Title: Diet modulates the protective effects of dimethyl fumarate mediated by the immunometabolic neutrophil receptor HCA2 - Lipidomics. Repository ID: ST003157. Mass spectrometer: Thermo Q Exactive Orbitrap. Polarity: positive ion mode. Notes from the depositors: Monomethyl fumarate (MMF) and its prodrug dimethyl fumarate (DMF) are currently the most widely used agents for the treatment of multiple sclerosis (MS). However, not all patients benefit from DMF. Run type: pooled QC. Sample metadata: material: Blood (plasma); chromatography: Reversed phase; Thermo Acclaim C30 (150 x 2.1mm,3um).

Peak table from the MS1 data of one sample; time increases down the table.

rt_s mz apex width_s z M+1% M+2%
466 1562.1135 6.1e5 12 1 110 -
466 865.6191 5.7e5 13 1 44 -
466 886.5070 5.2e5 14 1 89 -
466 692.5220 4.6e5 16 1 68 -
466 572.5237 4.1e5 10 1 33 -
466 554.5122 3.9e5 10 - - -
466 829.0486 3.6e5 10 - - -
466 910.5500 3.5e5 15 1 69 -
466 804.0434 3.4e5 15 - - -
466 815.5992 2.9e5 25 1 38 -
466 1168.4885 2.7e5 12 1 69 -
466 954.4956 2.4e5 12 - - -
466 978.5386 2.2e5 13 - - -
466 981.5134 2.0e5 16 - - -
466 769.4774 1.7e5 8 1 53 -
466 1046.5262 1.7e5 12 - - -
466 1049.5041 1.3e5 14 - - -
466 1024.4855 1.3e5 15 - - -
466 674.8064 1.2e5 18 - - -
466 840.5062 8.9e4 17 - - -
468 1100.4989 4.9e5 14 1 66 -
468 1114.5123 1.9e5 14 1 75 -
468 802.5918 1.9e5 29 - - -
468 1236.4718 1.6e5 8 - - -
470 764.5571 9.5e5 14 1 43 12
470 1709.0551 3.3e5 8 1 98 -
470 786.5985 2.7e5 59 - - -
470 818.5060 1.7e5 12 - - -
470 1558.0783 1.5e5 21 - - -
470 1022.4826 1.2e5 10 - - -
470 791.0362 8.6e4 18 - - -
472 719.5684 3.1e6 10 1 43 -
472 818.5669 1.5e6 17 1 51 16
472 958.6649 3.5e5 19 2 112 -
472 639.4940 2.6e5 8 - - -
472 1659.0416 2.5e5 6 1 72 -
472 780.6270 2.3e5 6 - - -
472 1608.0927 2.0e5 11 1 128 -
472 938.5103 1.7e5 14 - - -
472 786.5394 1.6e5 8 1 40 -
472 775.5676 1.4e5 17 - - -
472 897.4781 1.3e5 6 - - -
472 816.0421 1.2e5 16 - - -
473 903.4953 3.5e6 10 1 53 16
473 859.5312 2.4e6 10 1 59 17
473 803.5381 2.3e6 17 - - -
473 971.4833 1.4e6 10 1 51 17
473 1039.4699 9.0e5 10 1 51 18
473 741.5513 8.2e5 12 1 32 -
473 1784.0000 5.0e5 6 1 78 53
473 1107.4574 4.3e5 12 1 48 23
473 1740.0354 4.1e5 8 1 89 54
473 988.4744 3.8e5 10 1 55 -
473 1762.0168 3.2e5 6 1 106 -
473 1175.4433 3.0e5 8 1 47 -
473 961.4550 2.5e5 6 - - -
473 1637.0537 2.2e5 6 1 126 -
473 1029.4414 1.5e5 6 - - -
473 313.2725 1.2e5 8 - - -
475 937.1547 2.7e5 23 - - -
475 1615.0720 2.2e5 6 - - -
476 718.5372 1.0e6 14 1 38 12
476 1685.0571 5.6e5 10 1 109 74
476 1663.0732 5.3e5 12 1 100 65
476 1087.6844 3.1e5 10 - - -
476 1025.4988 2.7e5 13 - - -
476 1736.0819 2.0e5 8 - - -
476 714.5049 1.9e5 16 - - -
476 932.4980 1.7e5 16 - - -
476 1753.0392 1.6e5 7 - - -
476 841.5553 1.5e5 39 - - -
478 1610.1096 5.6e5 12 1 98 -
478 1641.0859 4.9e5 12 1 92 54
478 1560.0962 4.6e5 12 1 95 -
478 804.6105 4.4e5 12 - - -
478 911.6151 4.2e5 11 1 55 -
478 750.5642 2.9e5 11 - - -
478 817.0493 2.6e5 11 - - -
478 1811.0111 1.9e5 13 - - -
478 1182.3208 1.7e5 25 - - -
478 1090.5150 1.6e5 16 - - -
478 663.4525 1.6e5 28 - - -
478 1788.0266 1.4e5 16 - - -
478 792.0420 1.2e5 20 - - -
478 573.4871 1.2e5 14 - - -
480 902.5737 3.0e6 13 1 58 20
480 1586.1086 2.3e6 9 1 111 65
480 907.5294 2.2e6 13 1 52 19
480 820.5238 1.6e6 13 1 47 24
480 889.5267 1.6e6 15 1 51 21
480 940.5240 1.4e6 15 1 61 12
480 929.5102 1.4e6 13 1 47 17
480 1564.1281 1.4e6 11 1 81 53
480 886.5520 1.2e6 13 1 44 -
480 885.5470 1.0e6 13 - - -
480 536.1642 8.0e5 11 1 45 24
480 586.4368 7.8e5 11 1 39 -
480 805.0518 7.7e5 13 1 22 -
480 841.6173 7.6e5 13 1 49 -
480 862.5082 7.0e5 15 - - -
480 1689.0860 5.4e5 13 1 94 56
480 1195.3281 4.9e5 12 2 149 -
480 738.5415 4.7e5 15 1 48 -
480 1667.1049 4.0e5 13 1 83 -
480 664.5275 4.0e5 18 1 36 -
480 745.4780 3.5e5 13 1 58 -
480 1065.4874 3.4e5 15 1 63 -
480 864.5135 3.3e5 34 1 47 38
480 937.6539 3.2e5 13 - - -
480 936.6527 3.1e5 19 - - -
480 1538.1100 3.0e5 15 1 104 55
480 914.6381 3.0e5 19 2 87 -
480 1144.4886 2.8e5 16 1 60 -
480 715.5737 2.4e5 16 - - -
480 608.4190 2.3e5 9 - - -
480 783.6887 2.1e5 9 - - -
480 1207.3277 2.1e5 23 2 147 -
480 934.5053 1.9e5 13 - - -
480 1212.4724 1.7e5 15 - - -
480 1133.4752 1.7e5 18 1 85 -
480 1093.4911 1.6e5 16 1 65 -
480 1201.4602 1.6e5 11 - - -
480 924.5029 1.4e5 13 - - -
480 791.5748 1.1e5 20 - - -
480 986.5128 9.7e4 22 - - -
483 878.5672 1.8e6 25 1 59 -
483 790.5346 1.1e6 12 1 74 -
483 1008.5125 8.4e5 16 1 68 22
483 764.5218 5.8e5 11 1 58 -
483 1076.5011 5.5e5 15 1 54 -
483 997.4990 4.8e5 13 1 58 34
483 1711.0687 4.5e5 13 1 131 73
483 810.6016 4.5e5 16 - - -
483 954.5408 3.2e5 15 - - -
483 840.6227 3.1e5 15 - - -
483 946.5547 2.9e5 12 1 64 -
483 957.5142 2.8e5 15 1 57 -
483 804.6272 2.5e5 13 - - -
483 1014.4889 2.1e5 11 - - -
483 916.5615 1.9e5 13 - - -
483 1171.5315 1.8e5 15 - - -
483 1002.4952 1.3e5 15 - - -
483 788.6114 1.2e5 33 - - -
485 852.5586 1.7e6 11 1 50 -
485 857.5174 1.5e6 11 1 64 -
485 879.4961 1.1e6 11 1 48 -
485 835.5326 6.0e5 12 - - -
485 947.4825 5.5e5 11 1 42 -
485 1015.4723 3.3e5 11 - - -
485 1639.0667 2.9e5 19 1 88 -
485 1662.0598 2.3e5 21 - - -
485 760.5857 2.0e5 17 1 66 -
485 1022.5311 1.9e5 16 1 89 -
485 1083.4575 1.6e5 8 1 80 -
485 892.6275 1.4e5 21 - - -
485 1158.5036 9.5e4 10 - - -
485 467.4089 9.3e4 7 - - -
488 507.4016 1.2e6 12 1 27 -
488 779.6057 2.2e5 19 - - -
488 718.5826 1.9e5 7 - - -
488 556.5292 1.4e5 7 - - -
488 964.4738 1.1e5 10 - - -
490 583.4328 1.3e5 7 - - -
490 829.6792 1.0e5 10 1 57 -
490 844.5854 9.0e4 12 - - -
491 1476.8576 6.8e5 12 1 88 39
491 1498.8374 4.5e5 10 1 89 47
491 1493.8837 4.1e5 10 1 69 37
491 893.1302 1.5e5 17 2 70 -
491 690.5407 1.4e5 16 - - -
491 771.9046 1.1e5 10 2 79 -
493 601.5188 1.9e6 12 1 40 9
493 883.5316 6.9e5 12 1 72 -
493 882.5996 4.0e5 14 1 55 18
493 861.5457 2.5e5 14 - - -
493 791.6047 1.9e5 10 1 56 -
493 1041.4907 1.4e5 12 1 63 -
494 794.5687 3.6e6 23 1 52 14
494 623.5033 1.5e6 14 1 47 -
494 839.5537 7.1e5 14 1 60 -
494 816.5495 6.4e5 45 - - -
494 905.5139 4.8e5 12 1 60 -
494 844.5084 4.7e5 10 1 46 -
494 866.4908 3.4e5 10 1 55 -
494 973.5020 2.2e5 10 1 51 -
494 607.3902 1.9e5 10 1 45 -
494 934.4749 1.3e5 8 - - -
494 1002.4619 1.1e5 9 - - -
494 1109.4756 9.5e4 12 1 53 -
496 740.5589 1.5e6 19 1 52 12
497 847.5258 1.1e6 18 1 31 5
497 1050.4860 2.3e5 9 - - -
497 1118.4729 1.5e5 11 1 64 -
497 784.4837 1.3e5 7 - - -
497 1193.8063 1.3e5 7 - - -
497 389.9725 9.3e4 16 - - -
499 1199.7723 3.5e6 8 1 81 35
499 1215.7468 2.3e6 8 1 79 37
499 816.5896 9.6e5 18 1 49 13
499 740.5221 7.8e5 20 - - -
